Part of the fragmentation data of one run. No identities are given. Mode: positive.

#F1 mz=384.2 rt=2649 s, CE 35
191.1 57
192.2 49
205.2 19
206.2 21
260.2 14
271.1 26
272.1 45
310.3 22
316.2 32
327.2 216
328.1 999
329.2 15
366.3 29

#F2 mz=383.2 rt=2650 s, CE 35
149.1 10
191.2 68
205.1 27
259.2 17
271.2 44
309.3 21
315.3 30
327.2 999
365.3 22

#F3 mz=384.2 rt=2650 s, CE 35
149.1 11
191.2 59
192.2 59
205.2 22
206.1 23
260.2 12
271.1 23
272.1 47
310.3 26
315.3 11
316.3 36
327.3 266
328.2 999
366.2 28

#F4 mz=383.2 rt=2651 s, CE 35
149.1 11
191.2 80
205.2 31
259.1 20
271.2 43
309.2 21
315.2 33
327.1 999
365.2 19

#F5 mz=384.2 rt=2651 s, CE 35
149.1 11
191.1 62
192.2 57
205.1 20
206.1 24
260.2 16
271.2 20
272.2 38
310.2 28
316.3 35
327.3 300
328.2 999
366.2 27

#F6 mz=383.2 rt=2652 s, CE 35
149.1 12
191.1 69
205.2 31
259.1 28
271.2 43
309.2 16
315.2 34
327.1 999
365.3 16

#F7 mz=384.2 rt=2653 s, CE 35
149.1 11
191.1 55
192.1 49
205.1 24
206.2 21
259.1 15
260.1 24
271.0 24
272.2 41
310.2 26
315.2 11
316.2 39
327.3 282
328.2 999
366.2 27

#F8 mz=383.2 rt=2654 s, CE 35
191.1 73
205.2 28
259.1 58
271.1 41
309.2 21
315.2 46
327.2 999
365.3 18

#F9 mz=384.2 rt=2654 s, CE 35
149.2 11
191.1 50
192.2 46
205.2 24
206.2 23
259.2 32
260.2 52
271.2 28
272.1 51
310.2 28
314.2 11
315.2 16
316.2 56
327.2 212
328.1 999
366.3 22

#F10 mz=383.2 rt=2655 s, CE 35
137.2 10
149.2 11
191.1 69
205.1 34
259.1 130
271.2 67
309.2 22
313.2 16
315.2 64
327.1 999
365.3 18

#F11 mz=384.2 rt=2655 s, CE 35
137.2 12
191.1 48
192.2 48
205.1 22
206.2 27
259.1 64
260.1 104
271.0 33
272.2 64
310.3 27
314.2 25
315.2 19
316.3 97
327.2 217
328.2 999
342.2 21
366.2 18

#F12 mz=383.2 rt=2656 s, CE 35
137.1 22
191.2 60
205.2 37
259.1 209
271.1 86
309.2 20
313.2 27
315.2 97
327.1 999
341.2 15
365.2 14

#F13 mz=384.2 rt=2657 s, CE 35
137.1 21
191.1 50
192.1 48
205.1 29
206.2 34
232.2 13
259.1 101
260.1 180
271.2 47
272.1 83
274.3 15
286.2 11
310.2 31
314.2 33
315.3 38
316.2 127
327.3 322
328.2 999
342.1 29
366.2 24

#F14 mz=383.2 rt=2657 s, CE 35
137.2 25
191.2 64
205.2 38
231.2 10
259.1 310
271.1 112
273.3 15
285.1 13
309.2 21
313.2 39
315.2 119
327.2 999
341.2 25
365.2 15

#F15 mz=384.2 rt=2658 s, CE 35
137.2 21
138.1 10
191.1 40
192.1 41
205.1 27
206.2 31
232.2 10
259.1 102
260.1 187
271.1 43
272.1 89
274.3 15
310.3 24
313.2 12
314.2 39
315.2 39
316.3 138
327.2 211
328.2 999
342.3 34
366.3 21

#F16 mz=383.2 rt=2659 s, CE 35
137.1 22
191.1 66
205.1 37
231.3 13
259.1 310
271.1 107
273.2 17
285.1 13
309.2 21
313.2 43
315.2 140
327.2 999
341.2 28
365.3 15

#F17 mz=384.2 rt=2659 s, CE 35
137.1 20
191.1 34
192.1 32
205.2 19
206.1 28
259.1 128
260.2 211
271.1 50
272.2 78
310.2 20
313.2 10
314.2 42
315.2 37
316.3 127
327.2 200
328.2 999
342.3 23
366.3 21

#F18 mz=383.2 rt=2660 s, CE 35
137.2 23
149.0 10
191.2 55
205.3 38
259.2 332
271.2 120
273.3 13
309.3 25
313.2 37
315.2 143
327.1 999
341.2 18
365.3 14

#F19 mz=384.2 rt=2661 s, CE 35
137.1 26
138.2 11
191.1 33
192.2 40
205.1 28
206.1 30
232.3 11
259.1 113
260.1 189
271.1 50
272.1 96
274.2 16
286.2 13
310.3 20
313.1 12
314.2 43
315.2 35
316.2 152
327.2 218
328.2 999
342.2 33
366.2 22

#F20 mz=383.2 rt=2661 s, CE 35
137.1 21
191.1 61
205.2 34
231.2 12
259.1 338
271.2 134
273.2 19
285.2 19
309.2 25
313.2 49
315.2 149
327.2 999
341.2 24
365.3 14

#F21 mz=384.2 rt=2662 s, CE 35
137.0 24
138.1 10
191.1 38
192.2 35
205.2 16
206.2 26
232.2 11
259.1 151
260.2 212
271.1 47
272.1 93
274.2 17
286.2 13
310.2 25
313.2 12
314.1 47
315.2 42
316.2 135
327.1 222
328.1 999
342.2 30
366.2 16

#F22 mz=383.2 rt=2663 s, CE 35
137.1 29
191.1 53
205.1 40
231.2 11
259.1 335
271.1 112
273.2 21
309.2 17
313.2 37
315.2 152
327.2 999
341.2 30
365.3 13

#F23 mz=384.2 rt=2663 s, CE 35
137.1 24
138.1 14
191.1 33
192.1 39
205.1 33
206.2 34
232.2 13
259.1 143
260.1 211
271.0 48
272.2 96
274.3 14
286.2 11
310.2 24
313.2 13
314.2 39
315.3 45
316.3 140
327.2 206
328.1 999
342.2 29
366.3 24

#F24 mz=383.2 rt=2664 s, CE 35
137.2 29
191.1 59
205.1 37
231.2 12
259.1 329
271.2 111
273.2 14
309.2 28
313.2 47
315.2 151
327.2 999
341.2 27
365.3 13

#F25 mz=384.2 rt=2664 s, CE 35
137.2 20
138.2 12
191.2 44
192.2 36
205.1 28
206.1 29
259.2 152
260.1 216
271.2 45
272.1 94
274.2 14
286.1 13
310.2 31
313.3 17
314.2 35
315.2 44
316.2 157
327.3 266
328.2 999
342.2 36
366.3 21

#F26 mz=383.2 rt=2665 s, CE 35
137.1 29
191.2 59
205.2 43
231.2 12
259.1 350
271.1 120
273.2 17
285.2 13
309.2 21
313.2 43
315.2 148
327.2 999
341.1 29
365.3 13

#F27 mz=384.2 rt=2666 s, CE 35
137.1 29
138.2 14
191.1 42
192.2 36
205.1 28
206.1 31
259.1 119
260.2 214
271.2 50
272.1 100
274.3 15
286.2 10
310.3 31
313.2 13
314.2 36
315.2 44
316.2 146
327.3 282
328.2 999
342.3 34
366.3 22

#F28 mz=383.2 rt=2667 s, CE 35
137.1 24
191.1 64
205.2 40
231.2 14
259.1 314
271.2 120
273.1 19
309.2 22
313.2 49
315.3 143
327.2 999
341.2 28
365.3 13

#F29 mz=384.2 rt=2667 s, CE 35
137.1 24
138.2 12
149.1 10
191.1 43
192.1 39
205.1 29
206.1 35
259.1 136
260.1 239
271.1 53
272.1 104
274.3 16
310.3 28
313.2 12
314.2 46
315.2 40
316.2 145
327.3 271
328.2 999
342.2 40
366.3 18

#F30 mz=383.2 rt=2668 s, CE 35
137.1 25
191.1 62
205.1 38
231.2 13
259.1 310
271.1 126
273.2 18
309.3 26
313.2 39
315.3 131
327.1 999
341.2 22
365.3 13

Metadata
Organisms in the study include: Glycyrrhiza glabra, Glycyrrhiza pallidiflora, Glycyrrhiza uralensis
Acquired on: LTQ-FT (Thermo Fisher Scientific)
Run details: isolate: KDRI2022_SE34_GU0001; tissue: leaf; organism: Glycyrrhiza uralensis
Title: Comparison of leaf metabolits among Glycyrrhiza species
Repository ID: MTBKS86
